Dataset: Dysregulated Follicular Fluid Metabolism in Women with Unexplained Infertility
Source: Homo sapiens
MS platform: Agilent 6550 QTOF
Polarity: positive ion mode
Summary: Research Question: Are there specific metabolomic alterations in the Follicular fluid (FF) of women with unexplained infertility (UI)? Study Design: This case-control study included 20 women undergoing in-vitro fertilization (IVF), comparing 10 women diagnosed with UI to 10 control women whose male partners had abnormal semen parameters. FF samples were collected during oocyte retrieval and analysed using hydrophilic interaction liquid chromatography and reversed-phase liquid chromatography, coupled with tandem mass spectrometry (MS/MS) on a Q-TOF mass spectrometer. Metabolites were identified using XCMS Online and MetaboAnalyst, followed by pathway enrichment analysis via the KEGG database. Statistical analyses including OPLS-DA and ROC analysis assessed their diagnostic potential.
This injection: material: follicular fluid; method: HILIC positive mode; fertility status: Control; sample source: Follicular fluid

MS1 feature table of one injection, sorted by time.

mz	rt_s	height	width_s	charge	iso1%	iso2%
267.1320	827	4.7e3	281	-	-	-
536.2994	827	2.8e3	65	-	-	-
479.2464	827	2.7e3	99	-	-	-
268.1076	830	4.2e3	402	-	-	-
491.2887	830	3.9e3	125	-	-	-
245.0937	830	3.1e3	300	-	-	-
449.2037	830	3.0e3	215	-	-	-
465.2408	834	5.4e3	587	-	-	-
100.0750	834	4.0e3	587	-	-	-
282.1513	834	3.9e3	337	-	-	-
170.0910	834	2.7e3	23	-	-	-
597.3411	834	2.6e3	92	-	-	-
359.1241	834	2.4e3	53	-	-	-
158.0616	837	2.9e3	406	-	-	-
118.0005	837	2.7e3	122	-	-	-
209.1376	837	2.3e3	39	-	-	-
492.2821	844	3.6e3	39	-	-	-
581.3439	844	2.6e3	181	-	-	-
233.1180	844	2.5e3	20	-	-	-
606.3247	847	3.8e3	587	-	-	-
242.1229	847	2.9e3	217	-	-	-
439.2690	847	2.8e3	56	-	-	-
162.0545	850	8.2e3	334	-	-	-
117.0902	850	2.7e3	62	-	-	-
188.0912	850	2.3e3	43	-	-	-
112.0489	853	6.6e3	544	-	-	-
263.0727	853	5.6e3	591	-	-	-
292.0992	853	3.7e3	45	-	-	-
292.0798	853	2.6e3	46	-	-	-
444.2448	853	2.5e3	178	-	-	-
310.1098	857	3.7e3	33	-	-	-
475.1837	857	2.7e3	148	-	-	-
378.2084	857	2.5e3	23	-	-	-
488.2485	857	2.5e3	111	-	-	-
387.1677	857	2.4e3	86	-	-	-
517.2775	857	2.3e3	46	-	-	-
332.1259	857	2.2e3	36	-	-	-
147.0756	860	4.3e3	16	-	-	-
341.1901	860	3.6e3	95	-	-	-
162.1105	860	2.6e3	115	-	-	-
388.2463	860	2.4e3	52	-	-	-
277.1101	863	7.0e3	601	-	-	-
438.2377	863	5.5e3	401	-	-	-
240.0890	863	4.4e3	498	-	-	-
264.1003	863	4.1e3	109	-	-	-
349.1572	863	3.9e3	211	-	-	-
194.1164	863	3.3e3	427	-	-	-
639.3744	863	2.7e3	171	-	-	-
552.3454	863	2.3e3	109	-	-	-
548.2878	863	2.2e3	26	-	-	-
455.2665	866	5.4e3	403	-	-	-
219.0929	866	3.9e3	16	-	-	-
548.3083	866	2.7e3	105	-	-	-
141.0645	866	2.6e3	29	-	-	-
102.0539	870	5.0e3	46	-	-	-
253.1606	870	4.5e3	112	-	-	-
681.3593	870	3.3e3	448	-	-	-
548.3173	870	2.7e3	201	-	-	-
253.1538	873	4.2e3	29	-	-	-
538.3288	873	2.9e3	62	-	-	-
278.1059	873	2.4e3	33	-	-	-
408.2018	876	6.1e3	59	-	-	-
476.2984	876	3.4e3	420	-	-	-
238.0623	876	3.2e3	397	-	-	-
242.1233	876	2.6e3	26	-	-	-
595.3257	879	3.2e3	451	-	-	-
520.2873	879	2.7e3	201	-	-	-
280.1750	882	2.4e3	20	-	-	-
597.3400	882	2.3e3	33	-	-	-
161.0442	886	1.1e4	355	-	-	-
495.2828	886	9.5e3	155	-	-	-
192.1214	886	4.4e3	544	-	-	-
144.0836	886	3.5e3	149	-	-	-
472.0907	886	2.6e3	69	-	-	-
526.3301	886	2.5e3	59	-	-	-
292.0790	886	2.5e3	17	-	-	-
536.2816	889	2.6e3	20	-	-	-
552.2836	892	3.1e3	375	-	-	-
420.2280	892	2.7e3	53	-	-	-
104.9990	896	5.2e3	341	-	-	-
538.3089	896	3.8e3	33	-	-	-
139.0233	896	3.2e3	321	-	-	-
303.1347	899	3.5e3	654	-	-	-
146.0900	899	3.2e3	122	-	-	-
577.3014	899	2.7e3	362	-	-	-
563.3172	899	2.4e3	23	-	-	-
381.0793	899	2.3e3	30	-	-	-
209.1375	899	2.2e3	33	-	-	-
114.1265	903	2.3e3	23	-	-	-
538.3038	906	4.6e3	135	-	-	-
111.0099	906	3.8e3	365	-	-	-
158.1199	906	3.2e3	424	-	-	-
408.2260	909	3.0e3	40	-	-	-
127.1043	909	2.8e3	112	-	-	-
292.0807	909	2.6e3	43	-	-	-
555.3244	909	2.5e3	69	-	-	-
115.0196	912	5.6e3	351	-	-	-
480.2776	912	5.0e3	26	-	-	-
479.2485	912	2.6e3	20	-	-	-
367.2012	916	4.7e3	162	-	-	-
157.1434	916	2.6e3	43	-	-	-
430.1211	916	2.4e3	52	-	-	-
163.0411	919	7.9e3	372	-	-	-
173.0615	919	5.7e3	378	-	-	-
538.3287	919	2.9e3	66	-	-	-
536.2822	919	2.9e3	86	-	-	-
439.2674	919	2.8e3	86	-	-	-
418.1710	919	2.2e3	33	-	-	-
261.0588	923	4.4e3	511	-	-	-
291.0951	923	3.5e3	403	-	-	-
413.2408	923	3.2e3	109	-	-	-
219.1014	923	3.1e3	119	-	-	-
367.2361	923	2.4e3	50	-	-	-
412.2528	926	8.8e3	168	-	-	-
141.0354	929	4.8e3	341	-	-	-
253.1535	929	3.8e3	17	-	-	-
491.2864	929	3.6e3	115	-	-	-
484.2809	929	3.0e3	191	-	-	-
536.3158	929	2.9e3	60	-	-	-
530.2201	929	2.6e3	205	-	-	-
138.0265	932	6.5e3	386	-	-	-
347.1346	932	5.6e3	205	-	-	-
179.0556	932	4.5e3	338	-	-	-
336.1007	932	4.4e3	531	-	-	-
265.0487	932	3.8e3	413	-	-	-
278.1057	932	2.5e3	43	-	-	-
147.0461	935	9.4e3	368	-	-	-
267.1137	935	4.6e3	43	-	-	-
253.1608	935	4.5e3	53	-	-	-
394.2417	935	3.9e3	175	-	-	-
479.2317	935	3.1e3	36	-	-	-
548.3167	935	2.7e3	27	-	-	-
550.3156	935	2.5e3	40	-	-	-
552.3134	935	2.5e3	57	-	-	-
481.2768	939	3.5e3	106	-	-	-
145.0304	939	3.3e3	267	-	-	-
358.1416	939	2.7e3	119	-	-	-
332.1268	939	2.2e3	40	-	-	-
536.2997	942	3.1e3	37	-	-	-
526.3306	942	2.2e3	43	-	-	-
237.0230	946	5.5e3	524	-	-	-
267.1323	946	4.1e3	43	-	-	-
219.0847	946	4.1e3	122	-	-	-
420.2285	946	2.7e3	63	-	-	-
281.0306	946	2.6e3	288	-	-	-
296.2062	946	2.3e3	17	-	-	-
387.1675	946	2.2e3	40	-	-	-
103.0200	949	5.2e3	382	-	-	-
113.0041	949	5.0e3	311	-	-	-
341.1896	949	3.1e3	33	-	-	-
449.2038	949	2.8e3	93	-	-	-
293.1152	952	4.6e3	587	-	-	-
117.0902	952	2.8e3	159	-	-	-
548.2880	952	2.2e3	27	-	-	-
156.9604	952	2.1e3	24	-	-	-
119.0147	956	1.0e4	471	-	-	-
132.0161	956	2.9e3	119	-	-	-
258.1353	956	2.7e3	119	-	-	-
329.1723	956	2.1e3	40	-	-	-
178.0592	959	1.1e4	372	-	-	-
411.1077	959	6.3e3	600	-	-	-
395.1962	962	4.5e3	92	-	-	-
611.3194	962	2.7e3	23	-	-	-
415.1619	962	2.4e3	47	-	-	-
292.0819	962	2.2e3	27	-	-	-
408.1983	965	6.1e3	50	-	-	-
233.1179	969	2.5e3	106	-	-	-
402.1284	969	2.5e3	30	-	-	-
695.3712	969	2.4e3	46	-	-	-
248.1088	969	2.3e3	23	-	-	-
406.1528	972	1.1e4	573	-	-	-
120.0102	972	1.1e4	481	-	-	-
542.1267	972	3.1e3	318	-	-	-
231.0418	972	3.0e3	100	-	-	-
331.1440	972	2.8e3	162	-	-	-
389.1482	972	2.3e3	23	-	-	-
174.0854	976	6.3e3	548	-	-	-
267.1220	976	4.3e3	43	-	-	-
412.2248	976	4.0e3	82	-	-	-
104.0158	976	3.2e3	231	-	-	-
217.0884	976	2.9e3	277	-	-	-
244.1195	976	2.8e3	274	-	-	-
169.0957	976	2.7e3	33	-	-	-
429.1183	979	8.9e3	597	1	27	-
349.2107	979	4.4e3	648	-	-	-
134.0267	979	4.1e3	389	-	-	-
220.1525	979	3.6e3	414	-	-	-
483.2614	979	3.5e3	23	-	-	-
264.0988	979	3.5e3	33	-	-	-
179.0706	979	3.1e3	53	-	-	-
609.3401	979	2.7e3	37	-	-	-
495.2632	982	6.0e3	13	-	-	-
124.0380	982	3.6e3	389	-	-	-
146.0878	982	3.5e3	264	-	-	-
259.1092	985	4.5e3	554	-	-	-
444.2452	985	2.6e3	60	-	-	-
290.0708	985	2.5e3	60	-	-	-
205.0842	989	6.3e3	524	-	-	-
152.0539	989	3.2e3	110	-	-	-
202.2156	989	3.2e3	23	-	-	-
341.1373	989	3.1e3	471	-	-	-
278.1057	989	2.5e3	27	-	-	-
251.0835	992	7.5e3	43	-	-	-
516.3848	992	6.8e3	16	-	-	-
379.2340	992	6.0e3	27	-	-	-
300.2875	992	3.9e3	17	-	-	-
608.2676	992	3.4e3	20	-	-	-
362.2113	992	3.2e3	79	-	-	-
318.2970	992	2.9e3	16	-	-	-
344.3130	995	1.0e4	30	-	-	-
286.3080	995	9.8e3	30	-	-	-
272.2560	995	8.3e3	37	-	-	-
232.0738	995	6.4e3	16	-	-	-
356.3492	995	6.1e3	27	-	-	-
291.1924	995	4.7e3	20	-	-	-
326.3752	998	1.1e4	30	-	-	-
358.3650	998	9.0e3	30	-	-	-
372.3441	998	6.9e3	27	-	-	-
254.2455	998	3.8e3	36	-	-	-
607.2601	998	2.8e3	16	-	-	-
378.2069	998	2.6e3	23	-	-	-
312.3597	1002	4.0e3	16	-	-	-
293.1844	1002	3.3e3	116	-	-	-
436.2253	1002	3.2e3	46	-	-	-
263.8815	1002	2.9e3	16	-	-	-
488.3896	1005	9.2e3	17	-	-	-
511.3358	1005	8.2e3	16	-	-	-
463.2368	1005	3.7e3	92	-	-	-
456.2426	1005	3.3e3	56	-	-	-
200.0943	1005	3.1e3	32	-	-	-
447.3429	1008	9.6e3	13	-	-	-
327.2497	1008	7.9e3	17	-	-	-
662.4943	1008	7.6e3	13	-	-	-
553.3829	1008	5.5e3	13	-	-	-
500.2653	1008	3.8e3	340	-	-	-
599.3843	1008	3.6e3	29	-	-	-
355.0161	1008	3.5e3	89	-	-	-
300.1987	1008	3.5e3	39	-	-	-
545.2800	1008	3.1e3	79	-	-	-
567.3142	1008	2.6e3	40	-	-	-
544.4522	1012	1.1e4	13	-	-	-
731.5991	1012	9.6e3	17	-	-	-
749.5092	1012	6.4e3	39	1	47	-
267.1213	1012	4.4e3	46	-	-	-
483.2905	1012	3.5e3	26	-	-	-
238.1095	1012	3.0e3	46	-	-	-
481.3080	1012	3.0e3	13	-	-	-
773.6457	1015	1.0e4	22	1	49	-
785.6466	1015	1.0e4	19	1	64	-
559.5121	1015	6.1e3	16	-	-	-
281.2928	1015	4.5e3	33	-	-	-
483.2619	1015	3.4e3	32	-	-	-
812.6082	1018	9.8e3	16	-	-	-
607.3850	1018	9.2e3	12	1	54	-
799.6619	1018	8.9e3	19	1	51	-
762.5929	1018	8.3e3	19	-	-	-
537.3895	1018	7.9e3	16	-	-	-
591.4164	1018	5.7e3	42	-	-	-
188.0910	1018	4.5e3	133	-	-	-
502.2255	1018	2.5e3	26	-	-	-
721.5003	1021	1.1e4	16	1	60	-
241.2017	1021	6.7e3	43	-	-	-
809.6434	1021	6.0e3	19	-	-	-
495.2629	1021	5.6e3	50	-	-	-
587.5426	1021	5.5e3	12	-	-	-
310.3079	1021	4.9e3	26	-	-	-
835.6619	1021	4.2e3	16	-	-	-
264.1045	1021	3.4e3	40	-	-	-
600.5139	1025	8.5e3	19	-	-	-
226.1779	1025	7.3e3	59	-	-	-
827.6914	1025	4.9e3	16	-	-	-
568.5645	1025	3.2e3	19	-	-	-
134.0697	1025	3.2e3	42	-	-	-
624.6196	1025	3.0e3	19	-	-	-
508.5408	1028	8.6e3	16	-	-	-
494.5614	1028	8.4e3	60	1	37	-
837.6739	1028	7.9e3	20	1	52	-
296.2110	1028	7.6e3	56	-	-	-
346.1753	1028	5.0e3	580	-	-	-
325.1811	1028	3.3e3	16	-	-	-
216.1320	1028	2.8e3	165	-	-	-
878.6919	1031	4.8e3	16	-	-	-
463.1009	1031	3.8e3	47	-	-	-
495.1457	1031	3.3e3	142	-	-	-
601.3501	1034	1.1e4	56	1	41	-
536.5716	1034	9.2e3	17	-	-	-
829.7061	1034	8.8e3	27	1	57	-
675.1708	1034	7.4e3	43	-	-	-
485.3544	1034	5.9e3	20	-	-	-
408.1996	1034	5.8e3	66	-	-	-
447.2240	1034	3.5e3	182	-	-	-
596.5914	1034	3.3e3	30	-	-	-
257.1584	1034	3.2e3	22	-	-	-
572.3219	1034	2.8e3	14	-	-	-
280.1740	1034	2.7e3	66	-	-	-
710.6223	1038	1.0e4	17	-	-	-
515.3164	1038	9.1e3	30	-	-	-
293.1503	1038	9.0e3	822	-	-	-
543.3468	1038	8.7e3	30	1	36	-
243.1809	1038	6.8e3	33	-	-	-
339.1935	1038	5.3e3	262	-	-	-
376.1487	1038	5.1e3	53	-	-	-
439.3745	1038	5.0e3	37	-	-	-
393.1172	1038	4.5e3	33	-	-	-
596.3944	1038	4.0e3	24	-	-	-
268.1165	1038	3.5e3	245	-	-	-
188.1375	1038	3.4e3	46	-	-	-
360.0955	1041	8.6e3	40	-	-	-
756.6281	1041	7.8e3	17	-	-	-
317.1121	1041	7.1e3	616	-	-	-
243.1120	1041	3.6e3	60	-	-	-
244.1113	1041	3.5e3	258	-	-	-
828.6882	1041	3.2e3	27	-	-	-
157.0962	1041	3.1e3	24	-	-	-
764.6686	1045	1.0e4	17	-	-	-
419.0834	1045	8.7e3	103	-	-	-
752.6687	1045	8.2e3	14	-	-	-
467.4048	1045	4.9e3	24	-	-	-
778.6847	1048	1.0e4	14	-	-	-
804.6978	1048	7.5e3	20	-	-	-
842.7069	1048	7.3e3	17	1	70	-
495.4362	1048	7.1e3	20	-	-	-
367.3326	1048	6.5e3	16	-	-	-
115.0510	1048	4.3e3	146	-	-	-
433.0991	1048	3.3e3	129	-	-	-
229.0964	1048	2.9e3	248	-	-	-
913.7884	1051	9.0e3	16	1	74	-
858.7471	1051	8.6e3	16	1	56	-
884.7559	1051	6.9e3	20	1	58	-
521.4517	1051	6.1e3	16	-	-	-
573.4826	1051	5.7e3	13	-	-	-
547.4679	1051	5.7e3	16	-	-	-
509.4520	1051	4.9e3	16	-	-	-
535.4668	1051	4.7e3	16	-	-	-
855.7335	1055	1.1e4	16	-	-	-
886.7766	1055	1.1e4	16	1	66	-
905.7486	1055	1.1e4	16	1	52	-
950.8054	1055	1.0e4	16	1	56	-
537.4839	1055	8.3e3	24	-	-	-
945.8151	1055	5.8e3	13	-	-	-
857.7444	1055	5.6e3	13	-	-	-
949.7954	1055	5.2e3	13	-	-	-
563.4978	1055	4.6e3	13	-	-	-
912.7839	1055	4.0e3	16	-	-	-
952.8204	1058	7.6e3	17	-	-	-
907.7647	1058	5.2e3	17	-	-	-
941.8168	1058	3.4e3	17	-	-	-
532.4016	1061	7.5e3	42	-	-	-
954.8346	1061	5.4e3	18	-	-	-
912.8633	1061	4.6e3	14	1	57	-
947.8275	1061	4.2e3	18	-	-	-
247.1015	1077	1.9e3	16	-	-	-
103.9547	1077	1.7e3	41	-	-	-
801.1387	1080	3.0e3	178	-	-	-
217.0886	1080	2.3e3	53	-	-	-
485.3541	1080	2.2e3	113	-	-	-
238.1059	1080	1.9e3	118	-	-	-
144.9806	1085	2.3e3	122	-	-	-
281.1392	1088	4.1e3	163	-	-	-
200.0931	1088	3.8e3	147	-	-	-
376.3388	1088	2.6e3	82	-	-	-
550.6231	1088	2.0e3	183	-	-	-
312.3595	1088	2.0e3	175	-	-	-
179.0577	1088	1.9e3	57	-	-	-
657.5784	1088	1.9e3	94	-	-	-
642.6091	1088	1.8e3	37	-	-	-
254.1580	1088	1.7e3	21	-	-	-
294.1519	1088	1.5e3	37	-	-	-
280.1899	1094	2.0e3	78	-	-	-
113.0041	1094	1.9e3	147	-	-	-
713.0604	1094	1.9e3	37	-	-	-
749.5106	1094	1.8e3	63	-	-	-
415.3372	1094	1.8e3	41	-	-	-
666.4593	1094	1.6e3	33	-	-	-
251.1154	1097	5.1e3	217	-	-	-
266.1204	1097	3.4e3	275	-	-	-
259.1093	1097	2.6e3	298	-	-	-
192.0749	1097	2.4e3	243	-	-	-
237.0222	1097	2.0e3	178	-	-	-
393.2105	1097	1.8e3	71	-	-	-
682.5917	1097	1.8e3	53	-	-	-
264.0979	1097	1.7e3	25	-	-	-
383.1940	1097	1.6e3	62	-	-	-
323.1973	1101	2.2e3	155	-	-	-
776.5658	1101	2.1e3	216	-	-	-
324.1579	1101	1.9e3	87	-	-	-
115.0196	1105	2.9e3	279	-	-	-
173.0616	1105	2.5e3	179	-	-	-
482.2597	1105	2.1e3	167	-	-	-
339.1586	1105	2.0e3	144	-	-	-
593.9388	1105	2.0e3	163	-	-	-
337.2111	1105	1.9e3	73	-	-	-
119.0588	1105	1.8e3	49	-	-	-
111.0096	1105	1.8e3	33	-	-	-
260.0942	1110	2.2e3	220	-	-	-
104.0155	1110	1.9e3	90	-	-	-
732.5404	1110	1.7e3	16	-	-	-
152.0802	1110	1.6e3	33	-	-	-
200.2351	1113	3.8e3	103	-	-	-
205.0843	1118	2.3e3	203	-	-	-
